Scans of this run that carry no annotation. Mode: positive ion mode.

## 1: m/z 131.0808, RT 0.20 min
58.068 50
58.081 50
60.046 50
60.051 50
74.104 50
75.103 50
75.106 50
86.068 50
88.111 50
88.116 50
88.124 50
89.033 50
89.039 50
131.084 100

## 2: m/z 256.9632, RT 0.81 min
98.980 8
173.122 8
240.150 8
256.963 100

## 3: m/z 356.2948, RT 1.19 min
59.065 39
249.182 100

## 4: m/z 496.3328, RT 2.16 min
102.129 3
104.103 3
105.109 3
221.138 3
283.169 3
289.212 3
297.161 3
313.253 3
367.353 3
375.204 3
478.325 7
479.392 7
496.331 100
496.337 50

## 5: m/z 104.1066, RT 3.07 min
58.069 3
59.070 3
60.046 3
60.079 3
60.082 10
61.052 3
62.048 3
62.053 3
62.058 3
104.104 45
104.105 39
104.106 100
104.108 51
104.109 19

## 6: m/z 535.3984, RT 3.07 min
281.046 12
519.151 8
526.880 12
535.394 44
535.404 100

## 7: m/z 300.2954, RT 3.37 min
89.058 9
89.066 9
133.088 19
177.118 9
214.946 9
282.297 9
283.162 29
283.169 71
283.179 100
283.205 9
300.294 14

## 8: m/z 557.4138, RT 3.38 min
133.088 4
497.322 9
548.894 23
557.408 55
557.414 100

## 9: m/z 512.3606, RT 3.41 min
60.073 3
104.112 3
133.085 3
406.130 3
411.176 3
416.061 3
417.368 3
427.219 3
452.231 3
454.304 3
494.356 6
512.354 57
512.360 100
512.367 62

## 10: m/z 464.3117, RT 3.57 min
59.060 10
310.309 10
341.009 10
429.081 10
431.073 16
431.105 10
447.098 21
447.113 26
447.119 21
447.125 31
464.310 100
464.317 90

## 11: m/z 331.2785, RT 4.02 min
174.988 33
176.990 57
239.233 67
252.992 57
313.263 67
313.271 100
313.278 78
331.280 89

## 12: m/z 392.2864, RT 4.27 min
113.135 21
149.018 29
149.023 70
149.028 37
150.022 25
150.025 33
150.032 17
167.031 12
167.035 33
168.039 12
279.156 17
392.281 100
392.287 96
392.292 71

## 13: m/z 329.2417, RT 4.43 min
98.985 19
174.990 32
176.983 14
176.990 28
250.992 14
252.988 14
252.997 37
329.244 100

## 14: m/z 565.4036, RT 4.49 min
59.064 6
295.202 13
361.248 13
427.296 13
505.334 13
565.400 100
565.407 86

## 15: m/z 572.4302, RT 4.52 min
59.064 24
563.903 49
563.930 100

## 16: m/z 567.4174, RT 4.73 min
59.061 4
239.176 8
363.270 8
457.332 8
483.366 4
488.343 4
493.370 4
505.790 4
505.895 4
507.199 4
549.391 17
549.405 17
549.415 13
567.423 100

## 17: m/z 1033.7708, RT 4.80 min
322.917 5
811.199 5
821.003 5
822.051 5
894.712 5
909.625 5
911.851 5
912.243 5
922.175 5
940.751 5
945.832 5
993.722 11
1033.770 100
1033.779 55

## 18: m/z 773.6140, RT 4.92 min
162.119 3
187.884 3
693.862 3
696.816 3
773.613 100
773.621 90

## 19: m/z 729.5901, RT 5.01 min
339.269 5
605.765 10
667.342 5
667.681 5
667.831 5
669.929 5
677.505 5
685.853 5
698.757 5
709.144 5
729.584 100
729.596 80

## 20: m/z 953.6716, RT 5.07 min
562.367 7
711.547 7
866.024 7
953.663 100
953.672 78
953.681 93

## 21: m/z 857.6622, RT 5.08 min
121.132 3
733.715 5
816.600 5
857.656 84
857.665 90
857.673 100

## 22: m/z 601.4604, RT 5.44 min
93.070 6
140.075 6
592.930 12
601.458 100
601.469 100

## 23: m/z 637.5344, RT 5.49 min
637.442 30
637.460 100
637.467 79
637.474 70
637.481 77
637.499 23
637.510 27
637.527 39
637.535 49
637.549 39
637.556 33
637.952 23
637.963 23
637.973 26

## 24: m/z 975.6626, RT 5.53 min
528.320 5
915.882 11
945.011 11
975.650 67
975.668 100

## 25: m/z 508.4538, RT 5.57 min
118.121 8
133.088 8
491.408 12
491.417 31
491.424 27
491.433 39
491.439 27
491.446 16
491.458 23
508.454 87
508.460 100

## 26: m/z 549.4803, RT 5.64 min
540.887 41
540.910 41
541.410 33
549.475 100
549.481 91

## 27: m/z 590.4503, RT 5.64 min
147.079 4
184.090 4
323.290 4
414.259 4
427.307 4
486.802 4
489.268 4
502.957 4
503.014 4
504.895 4
507.256 4
528.846 4
590.448 100
590.458 95

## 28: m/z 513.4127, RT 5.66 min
59.062 5
177.110 5
399.226 5
513.407 100
513.413 38
513.420 47

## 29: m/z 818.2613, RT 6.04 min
59.068 6
818.260 100
818.272 56

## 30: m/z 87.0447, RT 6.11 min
59.047 14
59.053 28
59.062 14
70.035 14
87.044 100

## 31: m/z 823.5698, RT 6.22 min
184.074 7
761.074 7
805.544 23
805.560 23
823.573 100

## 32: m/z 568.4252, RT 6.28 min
119.936 8
551.441 16
568.417 67
568.428 100

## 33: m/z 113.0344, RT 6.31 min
56.054 50
69.032 50
69.038 100
69.046 50
83.058 50
84.067 50
84.085 50
84.989 50
84.999 50
85.053 50
85.065 50
113.033 100

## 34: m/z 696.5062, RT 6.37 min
673.507 9
696.496 100
696.507 62
696.514 57

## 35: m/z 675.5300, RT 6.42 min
184.071 4
185.076 11
186.077 4
507.744 4
543.981 4
554.181 4
557.302 4
572.156 4
587.948 4
601.385 4
602.026 4
610.148 4
675.525 100
675.536 78

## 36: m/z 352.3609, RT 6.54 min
74.097 45
352.363 100

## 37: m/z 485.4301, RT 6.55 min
59.062 27
59.066 22
59.071 11
59.075 5
485.425 63
485.434 100

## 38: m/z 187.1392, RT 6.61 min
60.083 14
104.993 28
127.954 44
145.096 44
145.103 72
168.944 14
169.973 28
187.143 100

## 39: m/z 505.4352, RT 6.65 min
59.062 21
165.088 26
165.092 21
429.360 21
447.374 42
447.383 57
447.389 36
447.395 26
496.870 10
505.432 100

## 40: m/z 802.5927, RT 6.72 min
784.557 29
784.565 29
784.577 34
784.585 39
784.593 34
802.587 99
802.599 100

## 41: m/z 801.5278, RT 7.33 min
524.460 4
780.561 8
801.519 100
801.527 52

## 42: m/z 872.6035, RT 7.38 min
184.070 7
766.846 4
779.757 4
780.779 4
781.746 4
790.469 4
872.593 100
872.606 70

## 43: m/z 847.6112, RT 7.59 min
847.439 6
847.484 6
847.513 19
847.546 22
847.558 45
847.566 45
847.579 100
847.595 84
847.607 78
847.616 77
847.624 42
847.632 26
847.640 29
847.648 10

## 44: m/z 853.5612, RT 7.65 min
575.504 11
576.488 16
576.501 35
836.515 16
836.531 33
836.539 33
836.551 16
836.560 13
853.555 100
853.572 48

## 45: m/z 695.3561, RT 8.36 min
59.061 7
695.351 67
695.359 100

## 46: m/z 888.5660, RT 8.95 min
627.512 10
627.558 16
628.510 26
628.521 31
628.531 62
628.545 56
628.553 31
826.496 26
857.530 16
888.564 100
888.577 74

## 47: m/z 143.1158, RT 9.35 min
59.068 8
83.002 12
84.082 8
84.085 15
101.010 15
101.106 8
101.110 15
102.090 8
143.114 58
143.117 100

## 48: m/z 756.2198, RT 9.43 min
184.069 50
184.079 100
242.110 50
413.817 50
706.476 50
729.306 50
731.509 50
731.578 50
734.753 50
738.627 50
746.720 50

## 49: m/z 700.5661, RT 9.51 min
520.507 19
520.517 19
538.518 13
682.535 29
682.546 59
682.561 59
682.568 46
682.579 42
682.590 13
700.570 100

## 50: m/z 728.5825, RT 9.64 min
71.078 3
669.492 3
705.554 3
705.569 10
705.591 13
728.579 96
728.587 100

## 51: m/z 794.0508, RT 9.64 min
780.563 28
781.558 28
794.050 82
794.058 100

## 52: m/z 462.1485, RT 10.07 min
341.013 17
341.018 33
429.076 45
429.087 33
429.093 22
445.103 55
445.109 67
445.118 100
445.124 100

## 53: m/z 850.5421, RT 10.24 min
721.493 28
792.559 32
792.567 50
792.582 69
792.598 100
792.606 46

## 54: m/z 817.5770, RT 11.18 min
759.623 26
817.573 100
817.581 90
817.589 63

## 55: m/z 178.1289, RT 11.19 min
58.066 5
59.050 5
60.054 5
88.024 5
91.049 5
94.040 5
105.069 5
111.038 5
119.045 10
119.051 25
135.972 5
161.087 5
178.127 100

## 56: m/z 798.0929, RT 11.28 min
786.570 26
786.594 100
786.602 64
787.593 58
787.604 51
787.616 55
798.091 78
798.099 59

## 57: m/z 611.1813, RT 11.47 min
148.071 3
222.085 3
355.042 3
355.066 3
356.049 3
356.065 6
356.903 3
371.098 3
490.040 3
553.127 3
611.174 100
611.181 50

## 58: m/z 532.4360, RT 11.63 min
329.211 23
329.216 38
515.385 31
515.391 23
515.401 77
515.407 73
515.413 81
515.423 50
515.430 42
532.430 100
532.443 58

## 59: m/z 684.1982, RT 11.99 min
131.065 5
429.088 11
684.197 100
684.208 83

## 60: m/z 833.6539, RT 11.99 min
775.580 31
775.596 87
775.612 56
775.635 31
833.647 84
833.659 100

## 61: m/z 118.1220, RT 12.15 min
58.067 10
58.078 10
59.075 6
72.080 10
72.086 10
76.074 6
86.095 22
86.099 41
86.104 13
100.111 6
101.117 6
101.124 16
118.120 100
118.123 99

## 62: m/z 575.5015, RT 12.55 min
575.160 6
575.245 6
575.336 6
575.397 9
575.414 9
575.441 15
575.451 24
575.461 51
575.472 76
575.485 100
575.492 64
575.502 75
575.516 27
575.543 9

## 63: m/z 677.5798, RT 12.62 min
59.063 9
59.068 9
594.337 3
615.194 3
637.541 3
677.571 82
677.590 100

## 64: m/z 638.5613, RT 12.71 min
339.289 9
603.495 9
603.513 27
603.523 20
603.534 24
621.510 15
621.524 15
638.554 100
638.564 75

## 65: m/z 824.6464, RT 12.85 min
822.067 11
824.638 67
824.650 100
824.658 94

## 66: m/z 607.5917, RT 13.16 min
300.257 11
300.262 17
301.255 11
301.267 17
346.329 11
347.329 17
348.341 22
572.534 22
572.550 33
590.550 17
607.585 67
607.599 100

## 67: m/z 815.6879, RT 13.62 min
124.998 5
813.137 11
815.681 100
815.689 78

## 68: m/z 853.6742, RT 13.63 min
853.463 9
853.480 15
853.554 9
853.566 9
853.579 25
853.587 25
853.616 15
853.624 18
853.641 32
853.649 38
853.661 52
853.678 100
853.686 85
853.694 61

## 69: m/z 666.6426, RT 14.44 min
339.282 50
367.310 19
631.541 40
631.558 40
648.609 19
649.581 19
666.634 100
666.648 89

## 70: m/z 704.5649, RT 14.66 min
369.352 7
577.460 7
704.558 95
704.565 100
704.573 98

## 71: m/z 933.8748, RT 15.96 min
59.060 5
933.866 85
933.883 100

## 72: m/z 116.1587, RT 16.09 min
72.084 6
74.099 100

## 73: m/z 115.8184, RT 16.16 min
72.080 4
72.084 6
74.098 100

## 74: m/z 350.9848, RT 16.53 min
186.994 16
268.994 33
350.981 41
350.986 100

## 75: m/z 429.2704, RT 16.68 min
59.061 24
59.070 24
173.030 24
429.266 100
429.272 73

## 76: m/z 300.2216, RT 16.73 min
59.060 4
133.083 9
177.114 9
242.048 9
283.168 59
283.172 100
283.182 50
283.187 23
283.210 9
283.234 4
283.263 4
283.282 4
283.329 4
284.043 4

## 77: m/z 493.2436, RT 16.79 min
102.128 14
411.249 9
435.244 14
435.253 27
435.259 68
435.268 72
435.274 100
435.282 23
493.242 27
493.249 32

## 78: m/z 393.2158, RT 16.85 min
59.061 7
59.072 7
149.021 18
150.027 11
151.027 7
228.987 7
393.213 100

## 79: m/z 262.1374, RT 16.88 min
59.060 4
97.988 4
118.967 4
163.104 4
180.135 4
181.085 4
185.005 4
189.168 4
194.100 4
198.113 4
202.973 4
203.987 4
209.116 4
262.137 100

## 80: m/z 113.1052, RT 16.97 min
56.051 4
67.060 4
69.032 4
69.038 9
69.057 4
70.067 4
84.067 4
84.944 4
85.064 9
85.071 4
113.107 100

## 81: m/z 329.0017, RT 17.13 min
174.994 50
176.985 17
250.992 11
250.999 28
251.004 22
252.991 45
253.000 22
329.002 100

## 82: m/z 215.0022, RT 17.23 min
59.062 23
59.066 31
154.998 15
156.931 15
156.953 38
157.032 15
173.130 23
215.004 100

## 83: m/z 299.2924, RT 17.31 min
181.020 15
181.024 20
241.040 50
241.051 25
299.292 100

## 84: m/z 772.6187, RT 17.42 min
729.119 6
772.612 100
772.620 82

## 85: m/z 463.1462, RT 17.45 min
179.026 33
430.095 50
446.099 33
446.114 91
446.126 75
446.132 33
463.143 83
463.150 100

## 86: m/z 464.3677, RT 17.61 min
429.083 30
447.106 82
447.112 94
447.118 89
447.127 100
464.367 59

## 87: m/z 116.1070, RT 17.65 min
72.085 6
74.098 100

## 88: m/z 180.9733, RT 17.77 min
122.969 63
122.974 73
139.992 46
139.995 100
150.989 28
163.972 54
163.994 37
163.998 54

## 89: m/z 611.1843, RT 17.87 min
222.077 4
356.063 7
551.076 7
611.179 100
611.186 85

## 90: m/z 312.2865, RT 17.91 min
211.177 6
245.224 6
245.235 12
263.225 6
263.230 12
263.237 9
295.236 6
295.256 12
295.263 12
312.285 100

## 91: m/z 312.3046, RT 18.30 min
135.123 33
245.230 51
252.235 33
263.234 67
263.240 100
295.260 67
295.267 67
301.000 16
312.306 100

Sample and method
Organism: Homo sapiens
Preparation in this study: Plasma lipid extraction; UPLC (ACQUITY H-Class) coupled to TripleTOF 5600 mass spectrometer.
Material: plasma
Clinical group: cervical intraepithelial neoplasia grade 2/3
Title: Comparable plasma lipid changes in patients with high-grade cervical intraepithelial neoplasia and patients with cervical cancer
